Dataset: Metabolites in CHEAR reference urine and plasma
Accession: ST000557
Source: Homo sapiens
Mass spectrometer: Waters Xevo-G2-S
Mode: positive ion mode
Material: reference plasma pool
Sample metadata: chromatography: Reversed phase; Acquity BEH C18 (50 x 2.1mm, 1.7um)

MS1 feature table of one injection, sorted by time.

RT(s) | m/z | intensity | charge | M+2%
104 | 1031.712 | 8.4e2 | - | -
104 | 559.091 | 6.8e2 | - | -
104 | 327.984 | 6.7e2 | - | -
104 | 526.113 | 6.3e2 | - | -
104 | 1158.239 | 6.2e2 | - | -
104 | 850.864 | 5.7e2 | 3 | -
104 | 208.021 | 5.4e2 | - | -
104 | 608.061 | 4.8e2 | - | -
104 | 292.028 | 4.7e2 | - | -
104 | 1030.881 | 4.5e2 | - | -
104 | 661.122 | 4.3e2 | - | -
104 | 222.022 | 4.0e2 | - | -
105 | 279.028 | 1.4e3 | - | -
105 | 773.169 | 1.4e3 | 2 | -
105 | 585.050 | 1.2e3 | - | -
105 | 580.266 | 1.1e3 | - | -
105 | 1032.230 | 1.1e3 | - | -
105 | 1135.543 | 9.1e2 | - | -
105 | 1025.235 | 8.6e2 | 1 | -
105 | 144.081 | 7.9e2 | - | -
105 | 1150.510 | 5.4e2 | - | -
105 | 271.543 | 5.2e2 | - | -
105 | 1197.929 | 4.9e2 | - | -
105 | 1113.595 | 4.7e2 | - | -
105 | 1149.510 | 4.6e2 | - | -
105 | 774.671 | 4.3e2 | 2 | -
105 | 1114.917 | 3.8e2 | 3 | -
105 | 1101.926 | 3.5e2 | - | -
106 | 557.049 | 1.6e3 | - | -
106 | 1024.555 | 8.6e2 | - | -
106 | 1016.240 | 8.0e2 | 2 | -
106 | 276.050 | 7.4e2 | - | -
106 | 818.104 | 6.9e2 | - | -
106 | 808.612 | 6.9e2 | - | -
106 | 302.028 | 6.7e2 | - | -
106 | 786.149 | 5.9e2 | - | -
106 | 798.160 | 5.9e2 | - | -
106 | 793.160 | 5.8e2 | - | -
106 | 792.628 | 5.0e2 | - | -
106 | 925.659 | 5.0e2 | 2 | -
106 | 1106.594 | 4.9e2 | - | -
106 | 1198.949 | 3.9e2 | - | -
106 | 1173.938 | 3.7e2 | - | -
107 | 278.526 | 1.7e3 | - | -
107 | 899.204 | 1.1e3 | 2 | -
107 | 1107.576 | 9.6e2 | 1 | -
107 | 784.660 | 8.5e2 | 2 | -
107 | 898.713 | 8.1e2 | - | -
107 | 808.135 | 7.8e2 | - | -
107 | 404.556 | 7.3e2 | - | -
107 | 815.125 | 7.2e2 | - | -
107 | 1062.185 | 6.6e2 | - | -
107 | 514.622 | 6.0e2 | - | -
107 | 1031.560 | 5.5e2 | - | -
107 | 947.207 | 5.4e2 | - | -
107 | 576.059 | 5.0e2 | - | -
108 | 574.054 | 1.7e3 | - | -
108 | 640.653 | 1.5e3 | - | -
108 | 830.092 | 1.3e3 | - | -
108 | 799.622 | 1.2e3 | - | -
108 | 774.169 | 1.2e3 | 1 | -
108 | 1027.237 | 1.2e3 | 1 | -
108 | 917.676 | 1.2e3 | 2 | -
108 | 541.075 | 9.1e2 | 1 | -
108 | 396.575 | 8.9e2 | - | -
108 | 758.194 | 8.6e2 | - | -
108 | 567.035 | 7.9e2 | - | -
108 | 849.138 | 7.9e2 | - | -
108 | 158.962 | 7.8e2 | - | -
108 | 852.076 | 7.8e2 | - | -
108 | 851.140 | 6.6e2 | - | -
108 | 833.168 | 6.3e2 | - | -
108 | 660.620 | 5.6e2 | - | -
108 | 800.107 | 4.9e2 | - | -
108 | 1025.572 | 4.2e2 | - | -
109 | 522.107 | 1.5e3 | - | -
109 | 776.680 | 1.1e3 | - | -
109 | 800.622 | 1.0e3 | - | -
109 | 558.049 | 8.2e2 | - | -
109 | 909.683 | 6.5e2 | 1 | -
109 | 601.089 | 6.5e2 | - | -
109 | 901.704 | 6.3e2 | - | -
109 | 787.153 | 6.2e2 | - | -
109 | 667.108 | 6.1e2 | - | -
109 | 1097.121 | 5.4e2 | - | -
109 | 801.123 | 4.8e2 | - | -
109 | 559.075 | 4.1e2 | - | -
109 | 1084.165 | 3.5e2 | - | -
110 | 658.627 | 9.2e2 | - | -
110 | 791.646 | 7.2e2 | - | -
110 | 184.036 | 6.4e2 | - | -
110 | 784.141 | 6.4e2 | - | -
110 | 832.094 | 6.2e2 | - | -
110 | 175.031 | 6.0e2 | - | -
110 | 559.049 | 5.7e2 | - | -
110 | 1073.164 | 5.2e2 | - | -
110 | 853.107 | 4.9e2 | - | -
110 | 928.664 | 4.6e2 | 2 | -
112 | 487.135 | 1.3e3 | - | -
112 | 829.104 | 1.3e3 | 1 | -
112 | 666.109 | 1.2e3 | 2 | -
112 | 194.524 | 8.0e2 | - | -
112 | 197.108 | 7.9e2 | - | -
112 | 829.078 | 7.9e2 | - | -
112 | 843.088 | 7.3e2 | - | -
112 | 650.643 | 7.3e2 | 2 | -
112 | 186.537 | 7.1e2 | - | -
112 | 1081.153 | 6.8e2 | - | -
112 | 1102.145 | 6.6e2 | - | -
112 | 616.078 | 6.6e2 | - | -
112 | 195.523 | 6.3e2 | - | -
112 | 820.113 | 6.0e2 | - | -
112 | 795.145 | 5.8e2 | - | -
112 | 796.147 | 5.8e2 | - | -
112 | 845.078 | 5.7e2 | - | -
112 | 1100.133 | 5.2e2 | - | -
112 | 827.084 | 5.1e2 | - | -
112 | 183.017 | 4.5e2 | - | -
112 | 816.124 | 4.3e2 | - | -
112 | 822.104 | 3.5e2 | - | -
113 | 829.089 | 1.7e3 | - | -
113 | 221.051 | 1.3e3 | - | -
113 | 388.041 | 1.0e3 | - | -
113 | 157.089 | 8.9e2 | - | -
113 | 351.989 | 8.5e2 | - | -
113 | 836.102 | 8.3e2 | - | -
113 | 594.234 | 8.0e2 | - | -
113 | 798.145 | 7.0e2 | 2 | -
113 | 292.023 | 6.4e2 | - | -
113 | 396.992 | 5.8e2 | - | -
113 | 1149.496 | 4.6e2 | - | -
113 | 624.031 | 4.2e2 | - | -
113 | 586.051 | 3.7e2 | - | -
114 | 171.104 | 1.6e3 | - | -
114 | 529.587 | 9.3e2 | 2 | -
114 | 599.062 | 7.7e2 | - | -
114 | 280.097 | 7.4e2 | - | -
114 | 659.117 | 6.0e2 | - | -
114 | 1155.514 | 5.7e2 | - | -
114 | 130.065 | 4.5e2 | - | -
114 | 760.180 | 4.4e2 | - | -
115 | 814.132 | 8.5e2 | 1 | -
115 | 351.982 | 5.5e2 | - | -
115 | 174.014 | 3.0e2 | - | -
116 | 594.224 | 1.1e3 | - | -
116 | 502.114 | 8.9e2 | - | -
116 | 291.028 | 6.8e2 | - | -
116 | 386.964 | 4.5e2 | - | -
116 | 580.278 | 4.0e2 | - | -
116 | 601.111 | 3.8e2 | - | -
117 | 377.046 | 6.8e2 | - | -
117 | 155.068 | 4.5e2 | - | -
117 | 677.101 | 4.5e2 | - | -
117 | 130.969 | 3.0e2 | - | -
118 | 624.037 | 7.0e2 | - | -
118 | 604.088 | 6.4e2 | - | -
118 | 336.022 | 6.1e2 | - | -
118 | 598.048 | 4.3e2 | - | -
118 | 377.053 | 3.8e2 | - | -
118 | 381.986 | 3.1e2 | - | -
119 | 1114.557 | 6.2e2 | - | -
119 | 465.178 | 5.2e2 | - | -
119 | 556.190 | 4.9e2 | - | -
119 | 397.186 | 4.8e2 | - | -
119 | 595.232 | 4.5e2 | - | -
119 | 90.525 | 2.9e2 | - | -
120 | 297.035 | 7.1e2 | - | -
120 | 418.974 | 4.4e2 | - | -
121 | 174.955 | 3.7e2 | - | -
121 | 378.935 | 2.8e2 | - | -
121 | 110.021 | 2.3e2 | - | -
122 | 372.068 | 1.3e3 | - | -
122 | 547.093 | 9.5e2 | - | -
122 | 598.066 | 7.4e2 | - | -
122 | 392.037 | 4.8e2 | - | -
122 | 399.029 | 4.6e2 | - | -
122 | 620.060 | 4.3e2 | - | -
122 | 559.273 | 3.4e2 | - | -
123 | 569.077 | 1.1e3 | - | -
123 | 390.042 | 1.1e3 | - | -
123 | 390.080 | 4.5e2 | - | -
123 | 115.056 | 3.9e2 | - | -
124 | 327.981 | 8.1e2 | - | -
124 | 157.085 | 5.5e2 | - | -
124 | 195.037 | 5.0e2 | - | -
124 | 341.965 | 5.0e2 | - | -
124 | 195.120 | 2.9e2 | - | -
124 | 183.987 | 2.7e2 | - | -
124 | 798.166 | 2.6e2 | - | -
125 | 159.971 | 6.2e2 | - | -
125 | 195.526 | 5.3e2 | - | -
125 | 288.918 | 3.9e2 | - | -
125 | 592.022 | 3.4e2 | - | -
125 | 502.126 | 3.1e2 | - | -
125 | 583.113 | 3.0e2 | - | -
125 | 400.990 | 2.9e2 | - | -
125 | 1178.511 | 2.8e2 | - | -
126 | 215.024 | 1.2e3 | - | -
126 | 600.236 | 5.1e2 | - | -
126 | 535.904 | 3.7e2 | - | -
126 | 135.994 | 3.6e2 | - | -
126 | 413.094 | 3.3e2 | - | -
126 | 503.955 | 2.2e2 | - | -
127 | 391.071 | 4.4e2 | - | -
127 | 304.892 | 3.9e2 | - | -
127 | 102.036 | 3.1e2 | - | -
128 | 186.019 | 2.3e2 | - | -
129 | 292.022 | 6.1e2 | - | -
129 | 276.045 | 3.5e2 | - | -
130 | 222.113 | 4.3e2 | - | -
131 | 620.065 | 2.4e2 | - | -
132 | 140.995 | 4.2e2 | - | -
132 | 598.083 | 3.7e2 | - | -
132 | 465.171 | 3.2e2 | - | -
132 | 154.991 | 2.6e2 | - | -
132 | 407.051 | 2.6e2 | - | -
133 | 239.147 | 1.0e3 | - | -
134 | 186.955 | 1.1e3 | - | -
134 | 236.038 | 4.4e2 | - | -
134 | 99.514 | 2.5e2 | - | -
134 | 1156.519 | 1.9e2 | - | -
135 | 501.120 | 7.8e2 | - | -
135 | 224.129 | 5.3e2 | - | -
135 | 119.091 | 2.8e2 | - | -
135 | 541.083 | 2.6e2 | - | -
135 | 798.157 | 2.4e2 | - | -
135 | 418.972 | 2.3e2 | - | -
137 | 154.063 | 6.1e2 | - | -
137 | 156.139 | 4.1e2 | - | -
137 | 288.922 | 4.0e2 | - | -
137 | 386.966 | 3.5e2 | - | -
137 | 199.180 | 3.1e2 | - | -
137 | 124.039 | 3.0e2 | - | -
137 | 337.103 | 2.3e2 | - | -
137 | 115.056 | 2.3e2 | - | -
138 | 144.985 | 7.3e2 | - | -
138 | 391.077 | 5.5e2 | - | -
138 | 378.930 | 4.3e2 | - | -
138 | 176.954 | 3.8e2 | - | -
138 | 557.227 | 3.1e2 | - | -
139 | 205.963 | 5.2e2 | - | -
139 | 315.881 | 3.0e2 | - | -
140 | 303.884 | 1.0e3 | - | -
140 | 556.040 | 4.6e2 | - | -
140 | 276.051 | 3.8e2 | - | -
140 | 194.525 | 2.1e2 | - | -
141 | 130.966 | 4.7e2 | - | -
141 | 271.917 | 4.1e2 | - | -
141 | 188.126 | 3.9e2 | - | -
141 | 287.887 | 3.2e2 | - | -
141 | 814.129 | 3.0e2 | - | -
141 | 252.101 | 2.9e2 | - | -
141 | 173.077 | 2.6e2 | - | -
141 | 400.988 | 2.5e2 | - | -
141 | 418.035 | 1.8e2 | - | -
142 | 278.893 | 3.0e2 | - | -
142 | 413.098 | 2.5e2 | - | -
142 | 155.072 | 2.1e2 | - | -
142 | 631.045 | 1.9e2 | - | -
143 | 327.983 | 6.3e2 | - | -
143 | 144.000 | 3.9e2 | - | -
143 | 217.105 | 3.5e2 | - | -
143 | 236.940 | 3.2e2 | - | -
143 | 126.990 | 2.6e2 | - | -
143 | 156.966 | 2.2e2 | - | -
144 | 351.991 | 4.9e2 | - | -
144 | 411.019 | 3.5e2 | - | -
144 | 145.065 | 3.1e2 | - | -
144 | 258.888 | 2.7e2 | - | -
144 | 523.097 | 2.6e2 | - | -
144 | 171.115 | 2.5e2 | - | -
144 | 272.903 | 2.3e2 | - | -
144 | 195.031 | 2.1e2 | - | -
145 | 239.043 | 5.5e2 | - | -
145 | 199.183 | 3.8e2 | - | -
145 | 170.072 | 3.0e2 | - | -
145 | 274.998 | 2.4e2 | - | -
145 | 228.160 | 2.0e2 | - | -
146 | 1113.560 | 1.6e3 | 1 | -
146 | 251.061 | 1.1e3 | - | -
146 | 168.079 | 4.4e2 | - | -
146 | 225.911 | 4.1e2 | - | -
146 | 296.861 | 3.7e2 | - | -
146 | 286.885 | 3.3e2 | - | -
146 | 124.042 | 3.2e2 | - | -
146 | 308.890 | 2.7e2 | - | -
146 | 547.080 | 2.7e2 | - | -
146 | 1135.500 | 2.4e2 | - | -
147 | 343.966 | 4.5e2 | - | -
147 | 99.513 | 4.1e2 | - | -
147 | 177.967 | 4.0e2 | - | -
147 | 1156.521 | 2.9e2 | - | -
147 | 575.744 | 2.8e2 | - | -
147 | 345.962 | 2.7e2 | - | -
147 | 268.061 | 1.8e2 | - | -
148 | 221.021 | 7.3e2 | - | -
148 | 600.243 | 7.0e2 | - | -
148 | 556.208 | 4.7e2 | - | -
148 | 173.081 | 4.5e2 | - | -
148 | 236.935 | 4.4e2 | - | -
148 | 173.979 | 2.8e2 | - | -
148 | 535.906 | 1.9e2 | - | -
148 | 1164.467 | 1.7e2 | - | -
149 | 1133.506 | 9.2e2 | - | -
149 | 104.109 | 5.3e2 | - | -
149 | 378.937 | 4.2e2 | - | -
149 | 90.526 | 4.0e2 | - | -
149 | 278.888 | 3.4e2 | - | -
149 | 574.061 | 2.5e2 | - | -
149 | 386.963 | 2.5e2 | - | -
149 | 294.864 | 2.3e2 | - | -
150 | 171.149 | 6.5e2 | - | -
150 | 594.233 | 6.1e2 | - | -
150 | 304.890 | 5.1e2 | - | -
150 | 115.054 | 4.6e2 | - | -
150 | 559.280 | 4.4e2 | - | -
150 | 186.020 | 3.5e2 | - | -
150 | 585.055 | 3.2e2 | - | -
150 | 538.266 | 3.1e2 | - | -
150 | 136.076 | 2.1e2 | - | -
151 | 280.097 | 9.4e2 | - | -
151 | 291.029 | 6.8e2 | - | -
151 | 391.078 | 5.4e2 | - | -
151 | 288.918 | 4.5e2 | - | -
151 | 341.964 | 4.5e2 | - | -
151 | 336.024 | 4.4e2 | - | -
151 | 217.107 | 3.6e2 | - | -
152 | 291.024 | 4.7e2 | - | -
152 | 144.993 | 4.5e2 | - | -
152 | 425.183 | 3.1e2 | - | -
152 | 186.536 | 3.1e2 | - | -
152 | 188.128 | 3.0e2 | - | -
154 | 283.176 | 1.1e3 | - | -
154 | 547.099 | 5.7e2 | - | -
154 | 159.968 | 4.5e2 | - | -
154 | 188.106 | 4.3e2 | - | -
154 | 296.863 | 4.2e2 | - | -
154 | 177.971 | 3.8e2 | - | -
154 | 276.048 | 3.8e2 | - | -
154 | 503.955 | 2.9e2 | - | -
155 | 1113.529 | 8.3e2 | - | -
155 | 146.061 | 7.9e2 | - | -
155 | 556.216 | 6.2e2 | - | -
155 | 130.969 | 4.3e2 | - | -
155 | 1149.484 | 4.2e2 | - | -
155 | 1155.499 | 4.1e2 | - | -
155 | 575.755 | 3.7e2 | - | -
155 | 175.030 | 3.7e2 | - | -
155 | 97.993 | 2.5e2 | - | -
155 | 301.076 | 1.9e2 | - | -
156 | 594.226 | 1.1e3 | 1 | -
156 | 559.288 | 6.3e2 | - | -
156 | 399.030 | 4.6e2 | - | -
156 | 144.176 | 4.0e2 | - | -
156 | 381.984 | 3.8e2 | - | -
156 | 513.921 | 3.6e2 | - | -
156 | 293.852 | 3.1e2 | - | -
156 | 250.081 | 2.8e2 | - | -
156 | 154.990 | 2.7e2 | - | -
156 | 315.882 | 2.7e2 | - | -
156 | 601.037 | 2.0e2 | - | -
156 | 145.066 | 1.9e2 | - | -
157 | 172.957 | 9.7e2 | - | -
157 | 396.991 | 4.4e2 | - | -
157 | 236.941 | 4.2e2 | - | -
157 | 754.194 | 2.6e2 | - | -
158 | 575.250 | 5.1e2 | - | -
158 | 278.892 | 4.3e2 | - | -
158 | 281.068 | 3.1e2 | - | -
159 | 275.053 | 1.1e3 | - | -
159 | 170.117 | 7.9e2 | - | -
159 | 171.099 | 6.7e2 | - | -
159 | 114.972 | 3.5e2 | - | -
160 | 170.121 | 1.1e3 | - | -
160 | 130.160 | 6.5e2 | - | -
160 | 306.893 | 6.1e2 | - | -
160 | 224.127 | 3.8e2 | - | -
160 | 188.108 | 3.7e2 | - | -
160 | 100.112 | 3.1e2 | - | -
160 | 346.011 | 2.5e2 | - | -
161 | 171.147 | 5.1e2 | - | -
161 | 1150.503 | 3.1e2 | - | -
161 | 345.962 | 2.5e2 | - | -
161 | 192.140 | 2.1e2 | - | -
161 | 314.003 | 2.0e2 | - | -
162 | 276.045 | 3.5e2 | - | -
162 | 503.130 | 3.5e2 | - | -
162 | 201.991 | 3.3e2 | - | -
162 | 250.073 | 3.0e2 | - | -
162 | 128.062 | 1.9e2 | - | -
163 | 280.064 | 1.6e3 | - | -
163 | 176.955 | 4.4e2 | - | -
163 | 195.524 | 3.8e2 | - | -
163 | 776.167 | 3.0e2 | - | -
163 | 378.938 | 3.0e2 | - | -
163 | 858.097 | 2.5e2 | - | -
163 | 126.971 | 2.1e2 | - | -
164 | 171.152 | 5.4e2 | - | -
164 | 186.982 | 5.4e2 | - | -
164 | 292.019 | 4.5e2 | - | -
